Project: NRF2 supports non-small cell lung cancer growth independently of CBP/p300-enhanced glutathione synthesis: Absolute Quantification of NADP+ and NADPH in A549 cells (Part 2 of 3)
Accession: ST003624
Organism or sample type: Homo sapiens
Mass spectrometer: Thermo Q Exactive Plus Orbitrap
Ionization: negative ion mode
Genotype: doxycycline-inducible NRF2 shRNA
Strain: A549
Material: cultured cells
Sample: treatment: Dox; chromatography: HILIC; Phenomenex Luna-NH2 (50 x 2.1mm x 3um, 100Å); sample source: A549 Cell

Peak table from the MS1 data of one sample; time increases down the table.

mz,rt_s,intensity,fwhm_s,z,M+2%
318.077,176,1.1e5,3,-,-
84.952,177,4.3e5,12,-,-
142.021,177,1.8e6,11,-,-
94.981,177,1.2e6,5,-,-
156.991,177,7.6e5,27,-,-
154.942,177,1.2e5,17,-,-
172.951,177,1.0e5,11,-,-
172.081,177,8.7e4,19,-,-
329.031,178,1.2e5,4,-,-
141.026,178,6.8e4,18,-,-
217.020,178,6.1e4,6,-,-
155.947,179,1.8e6,5,-,-
294.889,179,8.4e4,22,-,-
172.082,179,6.9e4,24,-,-
181.992,179,6.0e4,50,-,-
132.982,180,4.5e5,24,-,-
336.051,180,8.0e4,3,-,-
173.958,181,1.2e6,6,-,-
96.970,181,2.9e5,2,-,-
247.976,181,7.5e4,3,-,-
232.011,182,6.0e5,3,1,-
307.997,182,1.8e5,3,-,-
192.018,182,1.7e5,3,-,-
154.954,182,1.0e5,11,-,-
314.014,182,9.3e4,3,-,-
88.041,182,1.8e5,2,-,-
390.000,182,8.2e4,3,-,-
114.056,182,7.5e4,3,-,-
243.062,182,6.8e4,3,-,-
94.981,183,1.1e6,4,-,-
185.057,183,6.1e5,2,1,-
71.014,183,3.7e5,6,-,-
155.002,183,3.5e5,7,-,-
85.030,183,2.9e5,8,-,-
231.062,183,1.7e5,3,-,-
261.073,183,1.4e5,2,-,-
214.915,183,1.1e5,43,-,-
613.141,183,2.0e5,3,1,-
175.038,183,6.9e4,2,-,-
188.057,183,1.5e6,3,1,-
